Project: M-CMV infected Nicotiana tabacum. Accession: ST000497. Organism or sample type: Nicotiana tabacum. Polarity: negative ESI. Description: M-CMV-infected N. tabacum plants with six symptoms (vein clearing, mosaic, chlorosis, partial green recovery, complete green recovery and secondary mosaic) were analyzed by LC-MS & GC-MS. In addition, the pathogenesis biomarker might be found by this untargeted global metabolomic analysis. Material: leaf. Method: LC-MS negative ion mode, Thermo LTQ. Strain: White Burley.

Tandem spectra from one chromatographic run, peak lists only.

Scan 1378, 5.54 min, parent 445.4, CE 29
191.0 13
295.3 5
313.4 100
314.4 17
331.4 19
332.4 5
415.4 40
416.4 12
427.4 14
428.5 5

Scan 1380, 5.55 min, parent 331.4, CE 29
313.3 100
314.2 23
331.4 24

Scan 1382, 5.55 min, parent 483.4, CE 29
152.8 8
227.0 7
255.2 100
256.1 16
391.2 5

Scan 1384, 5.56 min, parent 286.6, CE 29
239.2 100
240.2 16
265.4 3
266.5 18
267.4 9
268.3 4
269.3 3
286.4 22

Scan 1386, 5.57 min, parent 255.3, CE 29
237.3 10
238.0 2
255.2 100

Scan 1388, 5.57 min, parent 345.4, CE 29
313.3 100
314.3 24
331.3 28
332.4 7

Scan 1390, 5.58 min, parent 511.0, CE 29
152.9 4
227.1 6
281.3 65
282.3 100
283.4 13
418.4 5

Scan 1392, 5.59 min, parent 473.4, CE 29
205.1 15
206.2 3
267.0 4
268.1 1
416.3 1
443.4 3
444.4 1
457.3 14
458.4 17
459.3 4
473.5 100

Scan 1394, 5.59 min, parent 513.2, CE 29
253.1 9
277.2 100

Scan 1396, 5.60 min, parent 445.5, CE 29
191.0 14
295.3 7
313.2 100
314.2 24
331.3 18
332.3 5
415.5 42
416.4 13
427.4 14
428.4 5

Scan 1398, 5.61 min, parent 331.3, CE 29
313.4 100
314.4 22
331.3 26

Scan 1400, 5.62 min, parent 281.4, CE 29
97.0 3
148.9 2
211.2 2
254.0 2
263.2 78
264.3 8
281.2 100

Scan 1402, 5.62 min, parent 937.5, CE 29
497.4 3
540.4 3
555.2 38
628.3 5
905.5 5
907.7 100
908.6 17

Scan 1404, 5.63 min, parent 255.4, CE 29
211.2 1
234.3 2
237.2 12
238.3 2
255.2 100

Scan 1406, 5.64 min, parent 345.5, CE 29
313.3 100
314.4 23
331.2 26
332.4 7

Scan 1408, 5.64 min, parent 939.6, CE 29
497.3 5
555.4 19
556.4 13
628.3 3
629.3 2
905.8 2
907.7 100
908.7 64
909.6 34

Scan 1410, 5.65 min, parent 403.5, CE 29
148.9 10
313.3 78
314.3 16
331.3 16
332.3 4
385.3 2
387.3 100
388.3 31

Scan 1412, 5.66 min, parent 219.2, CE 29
132.9 32
133.9 11
135.0 3
146.9 10
147.9 14
149.0 2
161.1 1
162.0 4
175.3 1
176.1 3
190.0 4
191.1 1
203.3 1
219.2 100

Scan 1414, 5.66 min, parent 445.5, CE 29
191.0 12
295.3 5
313.4 100
314.4 19
331.3 19
332.2 4
415.4 40
416.4 12
427.3 15
428.4 5

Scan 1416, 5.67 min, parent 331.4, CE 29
313.4 100
314.4 20
331.4 24

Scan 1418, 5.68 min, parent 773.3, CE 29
277.1 100
513.3 9
641.7 10

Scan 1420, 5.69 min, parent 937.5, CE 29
497.3 3
540.3 3
555.3 37
628.3 4
905.6 5
907.6 100
908.6 24

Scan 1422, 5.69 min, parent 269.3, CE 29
155.1 3
195.2 4
196.9 3
209.2 9
211.3 3
224.5 3
225.3 13
226.4 5
237.1 3
250.1 16
251.1 68
252.2 20
253.2 5
269.3 100

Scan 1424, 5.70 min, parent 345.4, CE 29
313.3 100
314.3 24
331.3 29
332.4 7

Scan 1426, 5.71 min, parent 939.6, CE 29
497.3 4
555.3 19
556.3 15
628.4 4
629.4 3
905.4 2
906.4 4
907.6 100
908.7 68
909.6 36

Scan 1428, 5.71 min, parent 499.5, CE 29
168.9 3
187.0 15
243.1 51
244.1 3
255.2 100
256.2 9
261.0 85
262.1 5

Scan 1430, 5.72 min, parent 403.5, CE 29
148.9 11
313.2 79
314.3 17
331.2 16
332.3 5
385.3 3
387.3 100
388.3 32

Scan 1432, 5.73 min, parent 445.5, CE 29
191.0 12
295.4 6
313.3 100
314.3 21
331.3 17
332.2 4
415.4 38
416.4 13
427.4 16
428.4 5

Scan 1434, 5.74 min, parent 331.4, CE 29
313.2 100
314.2 24
331.2 25

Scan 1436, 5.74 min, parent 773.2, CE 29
277.2 100
513.2 7
641.7 10

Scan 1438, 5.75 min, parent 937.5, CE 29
497.3 3
540.4 3
555.3 35
628.3 4
905.6 6
907.7 100
908.6 18

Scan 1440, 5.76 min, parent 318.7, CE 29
297.4 7
298.4 92
299.5 14
318.5 100

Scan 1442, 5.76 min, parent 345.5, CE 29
313.2 100
314.4 23
331.3 27
332.3 7

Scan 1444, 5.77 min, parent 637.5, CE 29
317.7 16
318.5 100
319.6 5
353.2 2
505.5 18
506.5 6

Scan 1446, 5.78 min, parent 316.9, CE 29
159.8 3
231.3 3
273.3 3
285.2 3
296.3 24
297.5 100
298.6 9

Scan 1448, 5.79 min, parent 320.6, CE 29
233.2 3
275.2 7
299.6 100
304.1 5
320.6 36

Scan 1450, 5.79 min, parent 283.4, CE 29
211.3 1
264.1 3
265.2 72
266.2 19
267.1 2
281.8 2
283.2 100

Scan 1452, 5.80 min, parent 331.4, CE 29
313.3 100
314.2 24
331.3 25

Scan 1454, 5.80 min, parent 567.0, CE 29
283.3 100
295.2 14
313.0 10
329.3 9
477.3 49
491.3 10
496.4 9
535.3 19
547.7 10
548.4 9
549.6 65
550.8 25
551.9 7
565.4 40

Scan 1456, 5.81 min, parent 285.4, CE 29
266.3 100
267.2 11
285.4 25

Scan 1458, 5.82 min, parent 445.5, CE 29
191.0 12
295.3 5
313.3 100
314.3 21
331.2 18
332.3 5
415.4 36
416.5 12
427.3 14
428.4 5

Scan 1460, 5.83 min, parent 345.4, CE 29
313.3 100
314.2 24
331.2 26
332.4 7

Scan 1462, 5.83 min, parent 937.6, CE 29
497.3 4
540.4 3
555.3 40
628.2 5
905.5 6
907.6 100
908.7 29

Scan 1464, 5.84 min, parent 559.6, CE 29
427.3 100
428.4 33

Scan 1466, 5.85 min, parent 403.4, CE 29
149.0 11
313.3 74
314.2 17
331.3 15
332.3 4
385.3 2
387.4 100
388.4 29

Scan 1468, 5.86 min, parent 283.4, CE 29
191.9 2
202.9 2
220.2 2
221.1 3
237.3 3
238.5 3
239.3 9
254.5 3
256.1 3
265.2 100
266.3 10
267.1 5
267.9 3
283.2 77

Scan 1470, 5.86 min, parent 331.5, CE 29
313.4 100
314.3 23
331.4 26

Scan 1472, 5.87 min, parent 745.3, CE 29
249.1 40
255.2 14
256.2 2
277.1 100
278.2 3
413.1 8
485.4 3
487.2 4
505.4 3
513.2 8
655.8 2
743.8 6

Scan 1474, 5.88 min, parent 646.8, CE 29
263.3 19
364.5 31
365.5 59
390.6 89
391.6 25
406.4 19
598.7 16
614.7 32
615.6 21
616.7 83
617.7 38
627.7 100
628.7 50
629.8 20

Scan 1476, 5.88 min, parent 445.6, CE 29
191.0 11
295.3 5
313.4 100
314.3 18
331.4 18
332.5 4
415.4 38
416.4 12
427.4 13
428.5 6

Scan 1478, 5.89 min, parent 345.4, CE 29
313.2 100
314.2 24
331.4 28
332.3 6

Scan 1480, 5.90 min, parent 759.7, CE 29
627.6 100
628.6 39

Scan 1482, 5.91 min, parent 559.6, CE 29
427.4 100
428.5 34

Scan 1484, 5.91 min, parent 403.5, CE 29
148.9 11
313.4 81
314.4 14
331.3 16
332.4 4
385.4 2
387.3 100
388.3 30

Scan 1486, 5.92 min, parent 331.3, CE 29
313.3 100
314.3 21
331.2 25

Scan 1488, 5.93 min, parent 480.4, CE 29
408.3 8
409.4 100
410.4 18
421.5 2
424.3 77
425.4 18
437.4 4

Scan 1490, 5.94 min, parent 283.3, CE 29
139.0 3
163.1 4
183.0 3
221.1 6
224.9 5
237.2 8
238.0 4
239.1 30
249.7 3
251.2 3
264.3 8
265.2 100
266.3 17
283.3 77

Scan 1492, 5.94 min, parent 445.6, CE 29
191.0 13
295.4 6
313.3 100
314.3 22
331.3 18
332.2 4
415.4 39
416.5 13
427.4 14
428.4 5

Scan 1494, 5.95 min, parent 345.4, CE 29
313.3 100
314.3 23
331.3 27
332.4 6

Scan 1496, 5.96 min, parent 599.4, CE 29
523.5 5
541.5 100
563.5 3
581.4 88

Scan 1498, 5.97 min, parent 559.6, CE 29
427.5 100
428.4 30

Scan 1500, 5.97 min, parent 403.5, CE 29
148.9 10
313.3 79
314.3 17
331.3 18
332.3 4
385.3 2
387.4 100
388.4 35

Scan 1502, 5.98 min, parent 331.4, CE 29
313.3 100
314.3 23
331.3 25

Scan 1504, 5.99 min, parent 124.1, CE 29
61.7 30
79.7 26
80.9 4
90.9 27
96.9 6
105.0 3
107.9 1
108.9 4
123.8 100

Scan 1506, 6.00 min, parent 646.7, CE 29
263.2 21
364.4 31
365.5 49
390.4 84
391.4 27
406.5 18
598.8 14
614.7 31
615.7 15
616.7 79
617.8 31
627.7 100
628.7 58
629.7 19

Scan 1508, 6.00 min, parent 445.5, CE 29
190.9 12
295.2 6
313.2 100
314.2 21
331.3 18
332.4 5
415.3 38
416.5 13
427.4 14
428.5 5

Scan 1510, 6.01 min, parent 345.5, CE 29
313.3 100
314.4 21
331.2 28
332.3 7

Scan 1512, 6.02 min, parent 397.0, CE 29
129.9 12
159.0 13
199.3 17
226.9 13
255.3 100
269.3 14
335.3 10
351.4 40
361.5 9
365.3 13
366.3 48
367.4 10
368.4 13
378.9 21

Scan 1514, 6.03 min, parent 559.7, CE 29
427.5 100
428.4 30

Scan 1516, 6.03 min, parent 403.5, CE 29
148.9 13
313.3 79
314.2 17
331.4 16
332.3 4
385.4 2
387.3 100
388.3 33

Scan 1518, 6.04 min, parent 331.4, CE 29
313.2 100
314.3 25
331.2 24

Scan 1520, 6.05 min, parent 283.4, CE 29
158.0 7
170.9 5
221.1 6
237.7 9
238.3 12
239.2 25
240.1 8
249.9 5
251.1 14
256.1 5
265.2 100
266.4 24
268.3 5
283.3 65

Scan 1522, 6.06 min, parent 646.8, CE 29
263.2 21
364.5 35
365.5 52
366.4 17
390.5 92
391.5 26
406.4 16
614.8 33
616.0 26
616.8 72
617.9 33
627.7 100
628.7 46
629.6 22

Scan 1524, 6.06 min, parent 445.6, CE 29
190.9 12
295.3 6
313.2 100
314.2 22
331.4 19
332.4 5
415.4 36
416.5 13
427.4 15
428.5 5

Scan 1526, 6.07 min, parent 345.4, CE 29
313.3 100
314.3 24
331.3 27
332.3 7

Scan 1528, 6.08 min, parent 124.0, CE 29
61.8 40
79.6 28
90.8 37
91.9 2
96.9 3
107.9 3
123.8 100

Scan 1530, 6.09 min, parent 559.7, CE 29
427.3 100
428.4 32

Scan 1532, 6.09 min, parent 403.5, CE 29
148.9 11
313.3 81
314.2 18
331.4 16
332.3 4
385.3 2
387.2 100
388.3 31

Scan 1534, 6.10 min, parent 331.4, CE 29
313.4 100
314.3 20
331.4 25

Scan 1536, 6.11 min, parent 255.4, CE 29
210.2 1
211.3 3
222.8 1
226.0 1
234.3 1
236.3 9
237.2 10
238.3 3
255.3 100

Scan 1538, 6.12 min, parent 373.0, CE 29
255.3 4
331.2 6
341.3 100
342.3 15
354.5 4
355.3 9
356.3 4
359.2 30
360.4 4

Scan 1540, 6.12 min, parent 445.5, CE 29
191.1 12
295.2 5
313.3 100
314.3 21
331.4 18
332.4 4
415.4 39
416.4 13
427.4 15
428.4 5

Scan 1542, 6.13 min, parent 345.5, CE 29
313.3 100
314.3 24
331.2 27
332.3 7

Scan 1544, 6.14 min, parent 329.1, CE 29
241.1 3
255.4 6
283.6 3
293.2 7
296.2 2
297.2 7
310.1 10
311.2 100
312.3 28
329.4 6

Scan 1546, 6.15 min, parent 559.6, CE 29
427.4 100
428.3 30

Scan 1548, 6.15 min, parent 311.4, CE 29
182.9 13
183.9 3
249.2 8
254.3 3
265.1 3
267.3 7
275.5 4
279.8 4
281.1 4
292.2 7
293.2 100
294.4 22
295.3 3
311.2 63

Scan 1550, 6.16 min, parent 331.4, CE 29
313.3 100
314.3 22
331.3 23

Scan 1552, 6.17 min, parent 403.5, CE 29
148.9 12
313.3 76
314.3 17
331.4 16
332.5 3
387.4 100
388.4 30

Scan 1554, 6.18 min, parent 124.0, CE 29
61.6 31
79.4 31
81.0 2
90.7 40
91.9 1
96.9 3
103.9 3
105.0 6
106.9 2
121.0 1
123.8 100

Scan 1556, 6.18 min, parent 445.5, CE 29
190.9 12
295.2 5
313.4 100
314.3 18
331.4 18
332.3 4
415.3 37
416.4 12
427.4 13
428.5 5

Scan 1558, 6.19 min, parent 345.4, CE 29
313.4 100
314.3 21
331.3 26
332.2 7
